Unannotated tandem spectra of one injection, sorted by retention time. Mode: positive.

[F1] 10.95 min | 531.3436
strong (>30%): 432.2358 404.2419 433.2405
medium (5-30%): 405.2521 167.9940 406.2391 434.2328 462.4789 341.3111 388.3618 252.2696 305.2273 227.1787 236.1415 366.3906 528.4420 431.2393 364.3498

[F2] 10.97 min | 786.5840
strong (>30%): 786.5850
medium (5-30%): 184.0751 784.5651 279.0910 246.1494 280.0842
weak (<5%): 217.1247 336.1400 784.7222 674.4890 237.0829 351.2070 274.1393 560.4775 446.2572 327.2879 784.6306 297.0922

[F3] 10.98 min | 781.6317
strong (>30%): 336.1452 246.1482 318.1391 290.1404
medium (5-30%): 244.1335 337.1451 316.1193 184.0730 392.2067 308.1510 334.1294 597.4905 245.1454 778.5554 292.1557 275.1495 598.4766 373.1984

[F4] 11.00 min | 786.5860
strong (>30%): 786.5848
medium (5-30%): 784.5714 281.1064 279.0890 336.1416
weak (<5%): 291.1432 184.0741 674.4636 216.1350 337.1561 675.4498 669.4091 575.5246 241.0726 445.2700 246.1469 318.1349 783.5947

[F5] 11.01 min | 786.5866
strong (>30%): 786.5828
medium (5-30%): 784.5710 184.0720 674.4688 669.4122 672.4400
weak (<5%): 279.0849 281.1075 337.1648 408.2172 336.1436 244.1322 235.0980 784.1517 783.1968 246.1468 369.2307 318.1322

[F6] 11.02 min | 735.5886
strong (>30%): 391.2586 651.5338 521.3981
medium (5-30%): 409.2715 735.5879 279.1313 392.2631 623.4587 733.4697 539.3966 257.2285 410.2688 733.5401 522.3901 251.1414 363.2677 523.3937 393.2759

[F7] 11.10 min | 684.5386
strong (>30%): 239.0551 195.0686 241.0718
medium (5-30%): 223.0590 523.4675 221.0448 579.3579 453.2165 643.4265 557.2699 240.0555 509.4532 545.4600 580.3601 431.1446 669.4052 682.6299 684.5365

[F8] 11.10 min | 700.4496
strong (>30%): 683.4262 684.4250 579.3588 557.2761
medium (5-30%): 605.3771 327.0773 191.1433 480.2425 580.3564 431.1542 271.1100 479.2332 685.4371 453.2160 355.0725 606.3672 297.2040 325.2071

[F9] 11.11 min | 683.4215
strong (>30%): 239.0558 683.4133 579.3588 453.2227 221.0462 545.4454 353.0915 557.2814 605.3669 479.2241 431.1488 551.3430
medium (5-30%): 327.0717 241.0712 523.4724 295.1111 563.4929 643.4464

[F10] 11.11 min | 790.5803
strong (>30%): 790.5729
medium (5-30%): 786.5852 643.5062 788.5984 263.1398 649.5531 446.8162 604.4325 787.5876 446.1169 523.2820 619.4405 733.5305 742.3532 493.2418 623.4701 735.5469 677.3970

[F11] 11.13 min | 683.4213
strong (>30%): 683.4163 239.0567 453.2204 605.3767 579.3597 580.3542 557.2750 523.4689
medium (5-30%): 495.2670 195.0626 545.4530 327.0795 431.1382 353.0896 606.3809 454.2198 564.4995 563.5027

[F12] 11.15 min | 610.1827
strong (>30%): 355.0711 285.0093 356.0664 239.0943 299.0622
medium (5-30%): 300.0600 221.0865 400.9841 286.0096 418.9979 357.0683 281.0516 303.0202 267.0014 240.0981 268.9828 344.9770 301.0569

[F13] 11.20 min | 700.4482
strong (>30%): 683.4205 579.3598 684.4249 605.3755 453.2164 557.2844
medium (5-30%): 479.2319 558.2780 350.1588 685.4282 353.0927 304.1525 431.1367 253.0685 580.3622 606.3798 327.0781 454.2200

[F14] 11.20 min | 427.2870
strong (>30%): 197.0808
medium (5-30%): 193.0533 196.0704 315.1690 195.0566 425.2311 261.0959 425.4561 191.0322 199.0651 197.2458 223.0440 331.2060 277.1562 342.1883 364.9252 372.3243 346.1747

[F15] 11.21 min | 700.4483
strong (>30%): 683.4199 579.3570 605.3761 684.4259 557.2796 453.2218
medium (5-30%): 580.3642 479.2368 606.3785 558.2867 322.1693 685.4236 353.0908 350.1638 454.2225 327.0787 434.2936 607.3734

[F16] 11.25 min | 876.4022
strong (>30%): 873.6459 874.6429 266.9156 340.9316
medium (5-30%): 213.0163 170.9748 181.0442 427.0532 290.8759 268.9247 341.9533 299.0528 816.5918 596.3044 587.3969 276.1779 267.9203 445.2630

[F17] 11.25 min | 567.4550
strong (>30%): 231.0789 175.0150
medium (5-30%): 564.4882 357.0737 232.1090 293.3088 282.2815 391.2207 326.2020 440.0034 325.1617 525.4774 565.4898 249.1007 565.5240 564.5351 497.5332 317.1979

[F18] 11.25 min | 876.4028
strong (>30%): 873.6434 874.6313 874.6541
medium (5-30%): 170.9689 213.0159 266.9117 342.9570 533.1282 177.1898 353.0272 181.0399 815.9662 268.9104 340.9222 287.0082 637.0278 833.9780 589.0536

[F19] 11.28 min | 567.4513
strong (>30%): 231.0780 175.0141
medium (5-30%): 282.2741 565.5436 232.0874 249.1009 287.1437 476.2307 175.1147 402.2094 464.9426 216.1674 217.0679 401.2101 210.1376 565.5001 305.1517 501.3373

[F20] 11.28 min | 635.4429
strong (>30%): 635.4416
medium (5-30%): 632.6000 175.0122 376.3365 578.3768 620.4210 270.9498 295.2924 564.4673 633.9177 481.3523 348.9712 622.4448 454.2215 565.4645 259.2408 302.0651 223.1431

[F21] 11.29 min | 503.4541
strong (>30%): 223.1444 224.1472
medium (5-30%): 406.7869 252.0540 501.5078 414.2561 225.0980 269.1398 501.4402 261.2569 485.4910 307.0441
weak (<5%): 354.0656

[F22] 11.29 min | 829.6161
strong (>30%): 829.6151
medium (5-30%): 508.9722 598.4624 636.3779 197.0830 312.2281 687.5258 367.1824 430.3763 683.4086 497.3083 298.1215 307.2581 823.8663 748.5751 505.3981 611.4722 655.3785

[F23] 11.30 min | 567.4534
strong (>30%): 231.0777 175.0185
medium (5-30%): 526.2491 300.1542 311.3215 310.3090 525.4369 227.1962 498.3361 225.0433 492.4660 233.1364 275.0347 480.4268 496.4199 231.1467 232.0800 549.2543

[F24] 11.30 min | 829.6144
strong (>30%): 829.6137
medium (5-30%): 307.2627 179.0871 223.0838 361.2035 680.3635
weak (<5%): 482.4081 687.5137 684.4175 368.2079 520.3501 693.4347 429.3936 449.3751 379.3356 826.4430 173.0182 309.2677

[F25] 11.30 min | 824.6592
strong (>30%): 307.2655
medium (5-30%): 308.2688 243.2070 680.4695 350.1116 248.1335 485.3027 250.0034 245.2198 451.3026 219.1871 205.1882 822.7838
weak (<5%): 195.1185 207.8556 557.3036 309.2707 822.5660

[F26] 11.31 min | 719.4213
strong (>30%): 719.4238
medium (5-30%): 717.4395 698.4371 702.5739
weak (<5%): 175.0217 396.3849 184.0739 328.0846 652.4416 607.4061 257.2260 657.9651 202.0663 563.5049 296.1113 404.3310 716.5969 574.4276

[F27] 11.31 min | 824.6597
strong (>30%): 307.2652 308.2665
medium (5-30%): 322.9948 822.9020 554.0093 177.9968 362.2065 280.1532 307.1690 225.0894 306.9902 351.2111 680.4973 289.1368 549.3317 821.6838 375.3965 822.7011

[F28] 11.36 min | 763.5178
strong (>30%): 664.3228 666.3231
medium (5-30%): 607.3839 761.5799 665.3200 495.2636 734.4418 663.4688 636.3369 375.1783 639.3304 698.3136 260.1613 760.5806 323.2190 365.2789 533.3261 664.3850

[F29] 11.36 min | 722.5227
strong (>30%): 551.3294 607.3909 495.2672 685.4349 552.3317
medium (5-30%): 608.3939 496.2691 663.4509 664.4659 553.3443 719.4105 439.2048 609.3998 720.4255
weak (<5%): 686.4454 703.4696

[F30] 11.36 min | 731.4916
strong (>30%): 687.4472 686.4445 495.2621 551.3344 663.4557
medium (5-30%): 647.4217 701.5787 688.4404 211.1482 720.3687 299.2574 552.3160 662.4585 727.9863 607.3884 685.4448 692.9178 702.5823

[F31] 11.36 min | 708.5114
strong (>30%): 551.3300
medium (5-30%): 607.3978 552.3361 305.1516 686.4264 608.3972 705.4085 495.2546 647.4438 332.2927 664.4520 663.4498 687.4457 501.1448 627.6313 557.4456 590.5182 670.6016

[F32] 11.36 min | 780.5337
strong (>30%): 607.3898 307.2609 551.3272 552.3387 495.2607 663.4395
medium (5-30%): 608.3945 778.5870 307.1333 308.2634 368.2069 719.6351 664.4479 553.3514 430.0905 554.3461 223.0699 719.3659

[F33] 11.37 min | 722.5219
strong (>30%): 551.3292 607.3916 495.2669 685.4368 552.3333
medium (5-30%): 663.4534 608.3937 496.2712 719.4190 553.3325 720.4244 439.2014 664.4613 609.3921
weak (<5%): 497.2720 686.4404 665.4547 468.7331

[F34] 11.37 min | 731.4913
strong (>30%): 686.4446 607.3849 687.4448 688.4493 721.3843
medium (5-30%): 552.3418 495.2587 551.3334 328.2729 702.5928 690.4503 608.3911 647.4250 701.6668 699.4756 559.4955 366.1561 423.3587

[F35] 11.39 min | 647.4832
strong (>30%): 251.1079 225.0938
medium (5-30%): 215.1837 187.0770 252.1133 221.0906 375.2285 647.4843 217.1931 195.0815 197.0621 181.0627 483.3267 228.1142 271.1477 319.1640 367.3513 199.0805

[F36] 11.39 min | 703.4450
strong (>30%): 685.4360 686.4373
medium (5-30%): 350.1624 361.0265 687.4446 223.0696 409.2667 357.0714 495.2724 355.0657 686.7189 358.0790 444.2819 345.0401 356.0695 463.2845 337.1579 384.3655

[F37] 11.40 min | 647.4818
strong (>30%): 227.1064 225.0939 251.1062 239.1073 211.0831 213.0944 275.1440 187.0765
medium (5-30%): 183.0837 243.2089 645.5387 226.0948 295.1828 224.0823 322.1847 266.1242 188.0870 647.4738

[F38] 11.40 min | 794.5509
strong (>30%): 607.3890 551.3274
medium (5-30%): 495.2697 663.4560 608.3976 664.4556 553.3479 552.3303 691.8214 609.3990 448.2561 203.0653 587.4022 192.0776 685.4414 551.4068 223.0611 393.3474

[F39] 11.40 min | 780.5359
strong (>30%): 607.3905 551.3339 663.4576 608.3919 778.6034
medium (5-30%): 597.4933 778.5617 356.0669 719.6290 495.2658 307.2563 285.0099 664.8489 721.4715 552.3363 619.4056 720.6369 536.9706

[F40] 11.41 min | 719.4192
strong (>30%): 719.4211 551.3284 607.3896 495.2686
medium (5-30%): 608.3835 439.1950 496.2711 663.4481 552.3282 522.3741 699.4376 383.1417 384.1475 423.3556 664.4471
weak (<5%): 621.3893 450.2060 575.5060

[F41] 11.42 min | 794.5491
strong (>30%): 551.3289 607.3932 608.3933 495.2664
medium (5-30%): 496.2714 552.3257 764.0049 409.2581 197.0735 663.4342 306.0821 664.4839 697.6490 570.3323 670.4128 733.5096 736.5510 575.4094

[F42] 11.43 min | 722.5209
strong (>30%): 551.3235 607.3906 495.2651 685.4343 720.4183 719.4244 552.3295
medium (5-30%): 608.3937 496.2681 663.4503 664.4556 720.6146 553.3497 719.6181 324.2805 665.4807 439.2081 446.0640

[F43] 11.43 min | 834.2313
strong (>30%): 355.0710 299.0593
medium (5-30%): 359.0293 356.0717 429.0918 267.0029 281.0474 357.0616 301.0612 223.0643 239.0962 360.0344 224.0651 416.0371 415.0839 341.0304 302.0524 222.0887

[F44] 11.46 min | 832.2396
strong (>30%): 355.0690 299.0611 415.0357 359.0290
medium (5-30%): 239.0944 356.0699 281.0508 416.0359 300.0630 429.0868 357.0663 221.0856 829.6154 418.9919 285.0083 301.0595 225.0436 489.0592

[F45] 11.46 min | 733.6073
strong (>30%): 701.5793 733.6123 702.5986
medium (5-30%): 675.0056 319.2221 171.1176 703.4427 729.7382 594.3881 608.4166 200.1618 703.4863 285.2217 449.1927 731.4731 591.5669 307.2853 316.9986

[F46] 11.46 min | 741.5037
strong (>30%): 741.5054
medium (5-30%): 259.2404 685.4382 331.2765 738.5693 444.3263 631.3991 368.3586 239.0993 713.4969 309.1332
weak (<5%): 363.3283 540.5703 231.2077 739.5328 211.1109 739.4816 217.1607

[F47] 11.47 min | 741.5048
strong (>30%): 741.5042
medium (5-30%): 685.4357 570.2696 647.5239 321.2464 331.2643 259.2550 662.4775 274.2658 721.5281
weak (<5%): 250.1058 607.3843 672.0270 217.1604 290.2488 307.2561 365.2896 308.2683

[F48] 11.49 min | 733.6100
strong (>30%): 701.5863 733.6152 702.5900
medium (5-30%): 190.0172 731.6592 607.3945 730.6476 233.1934 703.5997 425.3841 575.5103 482.2980 475.3526 715.5974 354.2730 328.2260 359.1847 687.5926

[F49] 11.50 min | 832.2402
strong (>30%): 355.0693 299.0615 239.0956 356.0717
medium (5-30%): 359.0289 415.0369 281.0528 357.0680 300.0624 225.0434 221.0854 416.0363 429.0893 341.0192 240.0970 285.0113 417.0356 301.0585

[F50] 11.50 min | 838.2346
strong (>30%): 357.0695 299.0601 355.0702 356.0700 300.0621 301.0607 239.0958 358.0680
medium (5-30%): 361.0269 359.0256 240.0967 359.0658 417.0369 360.0258 281.0517 285.0092 283.0408 342.0193

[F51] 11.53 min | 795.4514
strong (>30%): 795.4496
medium (5-30%): 792.6138 197.0856 663.3366 793.5226 301.1461 703.5686 774.4733 190.1674 755.5265 793.5699 664.4714 557.4114 558.2963
weak (<5%): 514.3497 498.3578 283.2573 312.2998

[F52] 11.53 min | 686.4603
strong (>30%): 282.2798 667.6477 523.4716 666.6466 264.2690 563.5144 683.6077 265.2682 643.4306 252.2715 509.4757 318.2928
medium (5-30%): 283.2971 546.4543 648.6295 311.2811 179.0698 612.5517

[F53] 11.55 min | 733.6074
strong (>30%): 701.5847 733.6077
medium (5-30%): 702.5911 703.5967 731.6390 315.1457 408.3261 564.5049 207.1712 406.3641 589.5129 192.1406 674.3421 684.6879 578.4816 231.1379 445.3617 714.5891

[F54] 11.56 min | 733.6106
strong (>30%): 701.5897 702.5838
medium (5-30%): 436.2852 731.6139 439.2028 331.2659 282.0919 223.0710 290.1674 307.2741 499.3038 731.4288 189.0217 592.2651 704.6315 465.2477 649.4669 707.3023

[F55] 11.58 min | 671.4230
strong (>30%): 671.4183
medium (5-30%): 669.5663 573.4562 300.2911 239.1783 669.4148 241.0665 298.2072 323.2663 547.1864 615.5908 504.4539 299.3048 505.2778 615.4874 408.0168 669.3242 669.6096

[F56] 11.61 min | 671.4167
strong (>30%): 671.4187
medium (5-30%): 241.0595 248.2402 575.5012 668.5782 284.2941 360.1657 296.2595 610.3178 216.0533 283.2013 603.5177 549.4778 525.3090 615.4881 613.4991 451.0364 493.2287

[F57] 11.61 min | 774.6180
strong (>30%): 706.6331
medium (5-30%): 707.6371 355.0770 669.4079 708.6308 223.0608 436.3428 728.6516 416.0347 205.1043 281.0592 409.2166 467.3251 505.2997 300.0582 670.4086 373.0772 268.0016

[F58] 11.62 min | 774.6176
strong (>30%): 706.6348 707.6249
medium (5-30%): 708.6377 430.1022 359.0275 259.2114 667.4172 505.3776 772.6802 240.1009 227.0249 187.1457 355.0742 421.2534 647.3303 762.4705 520.3505 554.3228

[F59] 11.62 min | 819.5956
strong (>30%): 819.5955 817.5785
medium (5-30%): 479.0302 309.2764 789.4109 616.4887 708.5316 691.4599 564.0875 185.1325 488.3300 507.3412 281.2449 352.1504 662.5444 324.1531 718.5160 482.2507

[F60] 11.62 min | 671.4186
strong (>30%): 671.4232
medium (5-30%): 301.1821 667.7935 277.0704 319.1536 451.0415 403.2826 499.3008 643.4455 264.0708 668.5436 651.4591 571.4604 337.1215 586.5286 592.9227 550.4058 486.3889

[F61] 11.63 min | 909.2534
strong (>30%): 355.0647 359.0225 357.0712 341.0192
medium (5-30%): 221.0835 905.5647 430.0916 239.0912 240.0924 299.0590 360.0294 361.0240 415.0328 429.0873 627.2722 432.0920 431.0990 281.0490

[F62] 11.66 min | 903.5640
strong (>30%): 625.2660 903.5640 359.0294 355.0681 299.0611
medium (5-30%): 885.5543 538.2509 225.0452 537.2510 565.2479 281.0479 626.2790 581.2852 566.2493 429.0963 503.2414 627.2601 539.2550

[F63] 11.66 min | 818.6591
strong (>30%): 818.6528
medium (5-30%): 255.2317 514.4601 551.4129 281.2479 418.2883 706.5181 661.5101 722.5399 309.2935 690.4904 635.2656 632.4311 764.5219 815.5558 816.0576 231.1765 301.2196

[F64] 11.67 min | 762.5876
strong (>30%): 762.5920 706.6353
medium (5-30%): 707.6514 606.4741 650.4668 184.0735 607.4674 492.3341 494.3530 379.2191 759.5738 365.2253 489.3385 533.4113 576.3989 235.1246 172.1134 351.2518

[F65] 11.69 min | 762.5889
strong (>30%): 762.5860 706.6414
medium (5-30%): 707.6335 606.4697 351.2528 604.4515 494.3449 650.4620 760.5907 186.1049 248.1159 651.4691
weak (<5%): 338.1266 589.2972 184.0725 688.5150 759.7719 448.3557

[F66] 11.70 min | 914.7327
strong (>30%): 309.2813 307.2654
medium (5-30%): 292.2688 465.9461 614.0640 554.0082 357.0988 911.2053 221.1928 285.0077 273.2353 311.2860 239.0911 217.1078 634.3813 356.0909
weak (<5%): 331.2567 745.4244

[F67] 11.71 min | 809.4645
strong (>30%): 809.4705
medium (5-30%): 788.4893 571.4268 243.0820 748.5129 807.4515 805.5825 413.2931 634.4897 194.1195 630.9642 657.5262 175.1292 761.5334 642.6124 684.4266 694.4934 711.4514

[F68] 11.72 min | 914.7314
strong (>30%): 307.2637 309.2784
medium (5-30%): 308.2606 312.1138 339.1184 310.2842 633.2516 201.1511 481.0208 562.2506 297.1012 356.0962 233.1796 683.4165 359.0779 439.3212 375.0734 431.0987

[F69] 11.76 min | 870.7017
strong (>30%): 309.2788 307.2669
medium (5-30%): 310.2804 308.2750 289.2506 194.0409 593.2583 277.2166 704.4583 844.0854 554.0102 810.4590 334.2857 575.2521 809.4728
weak (<5%): 536.9960 333.2822 369.1475

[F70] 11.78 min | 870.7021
strong (>30%): 307.2623 309.2783
medium (5-30%): 310.2826 308.2614 810.4844 291.2672 592.2652 612.8852
weak (<5%): 351.2849 809.6129 811.4618 591.2473 239.1961 574.4888 824.5249 371.2197 199.1165 261.2184

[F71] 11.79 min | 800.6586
strong (>30%): 283.2651 683.4202 307.2650 787.4845
medium (5-30%): 308.2643 709.4301 798.6508 800.6596 340.3029 353.0876 372.1996 562.3403 704.6228 281.2496 284.2639 480.2702 719.6315 798.4374

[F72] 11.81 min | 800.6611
strong (>30%): 787.4915 283.2614 683.4271 307.2650
medium (5-30%): 583.2910 377.0563 284.2624 452.7843 535.1790 245.2209 602.4733 658.5110 684.4305 775.6555 359.3021 452.2793 605.3814 487.2966

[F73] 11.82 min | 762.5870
strong (>30%): 762.5871 650.4687
medium (5-30%): 184.0723 652.4678 651.4603 538.3314 520.3237 606.4757
weak (<5%): 310.3151 464.2724 362.1876 465.2638 325.2952 706.6288 305.1762 484.2976 344.1877 306.1369

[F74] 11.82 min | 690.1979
strong (>30%): 432.0840 431.0850 362.0290 356.0719 357.0673 430.0906 358.0666 361.0241 433.0917 355.0706 360.0327 429.0933 300.0655 301.0624 241.0880 239.0930
medium (5-30%): 227.0444 687.5430

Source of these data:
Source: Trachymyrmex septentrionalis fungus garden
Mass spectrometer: maXis
Material: fungus garden
Extract: dichloromethane/methanol
Method: C18 reversed phase, ESI, maXis Q-TOF
Title: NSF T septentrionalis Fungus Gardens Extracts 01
